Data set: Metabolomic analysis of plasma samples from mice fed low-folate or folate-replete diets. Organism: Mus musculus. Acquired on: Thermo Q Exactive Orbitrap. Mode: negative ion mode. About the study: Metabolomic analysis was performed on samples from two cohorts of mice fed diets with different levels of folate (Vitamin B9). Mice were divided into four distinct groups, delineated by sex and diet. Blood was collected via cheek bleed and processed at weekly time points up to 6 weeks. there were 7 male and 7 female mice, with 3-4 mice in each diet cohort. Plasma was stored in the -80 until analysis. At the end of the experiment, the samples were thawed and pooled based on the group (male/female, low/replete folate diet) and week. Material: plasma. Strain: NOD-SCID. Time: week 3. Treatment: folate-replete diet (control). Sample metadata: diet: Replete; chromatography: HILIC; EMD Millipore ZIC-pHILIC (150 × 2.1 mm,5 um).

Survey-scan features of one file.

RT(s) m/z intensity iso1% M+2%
105 344.155 2.4e6 16 -
105 297.244 1.8e6 23 -
105 251.202 1.5e6 18 -
105 299.260 1.2e6 18 -
105 291.627 8.7e5 - -
105 278.249 7.0e5 - -
106 227.202 2.9e7 15 1
106 225.187 5.4e6 16 -
106 237.186 3.1e6 15 -
106 223.171 2.7e6 14 -
106 248.081 1.4e6 33 -
106 253.231 5.4e5 - -
106 265.218 4.6e5 - -
106 152.996 4.4e5 - -
108 237.150 4.1e6 14 -
108 235.171 1.1e6 22 -
108 291.070 8.9e5 - -
108 481.237 8.6e5 - -
108 249.186 7.2e5 - -
108 602.312 5.1e5 - -
108 610.377 4.9e5 - -
108 367.286 4.6e5 - -
108 213.186 4.3e5 - -
109 199.171 4.5e6 13 -
109 271.228 1.7e6 17 -
109 241.182 1.3e6 18 -
109 295.229 1.0e6 23 -
109 269.212 1.0e6 19 -
109 525.283 5.5e5 - -
110 604.327 9.9e6 - -
110 628.329 4.6e6 34 10
110 606.344 2.3e6 36 -
110 239.166 1.3e6 20 -
110 463.284 1.1e6 - -
110 195.139 9.9e5 - -
110 385.224 9.7e5 28 -
110 293.176 7.6e5 - -
110 542.326 6.9e5 - -
110 241.073 5.4e5 - -
110 520.343 4.5e5 38 -
110 239.060 4.4e5 - -
111 584.359 1.6e7 31 7
111 291.125 2.1e6 - -
111 619.292 9.3e5 41 -
111 197.155 8.5e5 - -
111 193.091 6.9e5 - -
111 221.155 6.7e5 - -
111 522.357 5.8e5 - -
111 313.239 5.3e5 - -
112 480.311 2.2e6 23 -
112 185.155 1.8e6 12 -
112 461.268 9.0e5 28 -
112 253.145 7.4e5 18 -
112 183.139 5.8e5 - -
112 251.166 5.5e5 - -
112 243.197 5.0e5 - -
113 580.328 2.7e7 29 -
113 582.344 1.2e7 31 -
113 433.237 6.5e6 24 -
113 437.269 3.7e6 28 -
113 500.279 2.4e6 33 -
113 524.279 1.9e6 - -
113 457.237 1.7e6 27 -
113 476.279 1.7e6 29 -
113 460.259 1.1e6 - -
113 213.150 8.4e5 - -
113 483.253 5.0e5 - -
114 605.331 3.4e6 - -
114 494.326 1.8e6 28 -
114 478.295 9.7e5 37 -
114 193.124 7.5e5 - -
114 488.279 4.8e5 28 -
114 114.936 4.3e5 - -
116 169.124 2.1e6 14 -
116 226.145 9.3e5 12 -
116 464.278 7.9e5 - -
116 270.208 7.5e5 17 -
116 185.119 5.2e5 - -
116 579.392 5.1e5 - -
116 187.134 4.6e5 - -
117 157.124 1.8e7 9 -
117 435.253 4.8e6 26 -
117 459.253 1.8e6 - -
117 165.041 1.8e6 - -
117 518.326 1.1e6 - -
117 359.191 8.8e5 19 -
117 152.996 6.5e5 - -
117 180.019 5.0e5 - -
117 498.290 4.9e5 - -
117 570.343 4.4e5 - -
118 556.328 3.9e7 28 6
118 171.139 1.8e7 10 -
118 409.237 1.0e7 22 4
118 452.279 2.4e6 28 -
118 167.108 1.1e6 - -
118 307.065 5.7e5 - -
119 165.092 3.8e6 12 -
119 222.114 6.7e5 11 -
120 554.312 1.3e6 39 -
120 221.082 6.3e5 - -
